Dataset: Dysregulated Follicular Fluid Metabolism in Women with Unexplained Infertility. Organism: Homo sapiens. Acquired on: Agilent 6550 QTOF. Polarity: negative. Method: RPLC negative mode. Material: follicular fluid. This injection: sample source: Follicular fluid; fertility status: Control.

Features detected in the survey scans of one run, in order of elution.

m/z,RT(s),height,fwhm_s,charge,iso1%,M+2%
320.1987,327,3.0e3,25,-,-,-
399.1751,327,2.6e3,84,-,-,-
254.9823,327,1.8e3,25,-,-,-
302.9845,327,1.7e3,12,-,-,-
344.1248,327,1.4e3,25,-,-,-
159.0974,327,1.2e3,10,-,-,-
334.9829,327,1.2e3,41,-,-,-
170.9806,327,1.1e3,21,-,-,-
270.9811,327,9.3e2,23,-,-,-
268.7936,327,8.6e2,105,-,-,-
281.1342,330,2.7e3,45,-,-,-
531.2799,330,1.2e3,15,-,-,-
402.9936,330,1.1e3,17,-,-,-
386.9890,330,1.1e3,31,-,-,-
288.9926,330,1.0e3,17,-,-,-
216.9841,333,1.7e3,67,-,-,-
290.9852,333,1.6e3,23,-,-,-
268.9879,333,1.3e3,19,-,-,-
220.9793,333,1.2e3,79,-,-,-
419.9517,333,1.2e3,79,-,-,-
228.1536,333,1.2e3,32,-,-,-
404.9926,333,1.1e3,18,-,-,-
498.9889,333,9.6e2,22,-,-,-
481.2235,333,9.3e2,13,-,-,-
143.8830,333,8.8e2,168,-,-,-
419.0227,333,8.4e2,19,-,-,-
411.2209,333,8.2e2,15,-,-,-
210.9923,333,7.0e2,22,-,-,-
401.1873,335,3.3e3,58,1,22,-
431.1610,335,3.2e3,35,1,31,-
541.2034,335,1.7e3,17,-,-,-
563.1837,335,1.6e3,17,-,-,-
141.8642,335,1.5e3,166,-,-,-
531.2116,335,1.2e3,31,-,-,-
444.2048,335,1.1e3,17,-,-,-
140.9143,335,5.8e2,15,-,-,-
505.2248,337,5.1e3,23,1,36,-
355.1457,337,1.4e3,37,-,-,-
349.0330,337,1.3e3,15,-,-,-
224.9935,337,1.2e3,40,-,-,-
391.1806,337,1.1e3,31,-,-,-
189.8635,337,8.6e2,77,-,-,-
262.8490,337,8.1e2,71,-,-,-
188.9929,337,7.2e2,21,-,-,-
152.9917,337,7.2e2,23,-,-,-
309.1618,341,7.5e3,24,-,-,-
605.2881,341,3.8e3,21,-,-,-
311.1249,341,2.1e3,41,-,-,-
619.3231,341,2.0e3,13,-,-,-
408.9806,341,1.5e3,24,-,-,-
409.1768,341,1.4e3,50,-,-,-
357.1556,341,1.2e3,31,-,-,-
259.1821,341,1.0e3,22,-,-,-
464.9949,341,9.7e2,20,-,-,-
134.0688,341,9.4e2,24,-,-,-
209.8279,341,8.9e2,108,-,-,-
475.1656,341,8.1e2,18,-,-,-
118.0256,341,8.0e2,64,-,-,-
443.1929,345,4.0e3,40,1,34,-
462.1664,345,3.4e3,27,-,-,-
418.9537,345,3.2e3,108,-,-,-
265.1396,345,3.0e3,63,-,-,-
479.2148,345,1.9e3,30,1,47,-
583.3470,345,1.7e3,16,-,-,-
497.0046,345,1.0e3,14,-,-,-
208.9785,345,9.8e2,13,-,-,-
543.2030,345,9.7e2,17,-,-,-
484.1529,345,7.2e2,22,-,-,-
351.1178,347,5.1e3,49,-,-,-
533.2045,347,1.9e3,13,-,-,-
263.1245,347,1.8e3,62,-,-,-
345.1383,347,1.4e3,31,-,-,-
312.9908,347,1.1e3,21,-,-,-
381.1286,350,4.9e3,36,1,31,-
221.1474,350,2.4e3,49,-,-,-
322.9874,350,1.7e3,45,-,-,-
386.1625,350,1.4e3,34,-,-,-
299.1337,350,1.3e3,73,-,-,-
352.0819,350,1.3e3,17,-,-,-
382.9914,350,1.3e3,33,-,-,-
446.9915,350,1.2e3,48,-,-,-
140.9912,350,1.0e3,63,-,-,-
485.1451,350,9.6e2,23,-,-,-
196.9782,350,9.5e2,31,-,-,-
254.1695,350,8.9e2,20,-,-,-
237.1431,350,8.5e2,46,-,-,-
290.9805,353,1.9e3,12,-,-,-
340.9849,353,1.9e3,50,-,-,-
393.1817,353,1.9e3,46,-,-,-
301.1138,353,1.6e3,57,-,-,-
161.8420,353,1.5e3,27,-,-,-
290.9989,353,1.3e3,7,-,-,-
138.9161,353,8.4e2,136,-,-,-
185.8692,354,6.7e3,184,-,-,-
349.1026,354,4.3e3,46,1,28,-
405.1705,354,2.5e3,25,-,-,-
483.1496,354,2.3e3,105,-,-,-
355.1509,354,2.2e3,49,-,-,-
179.8357,354,1.8e3,193,-,-,-
222.8446,354,1.7e3,80,-,-,-
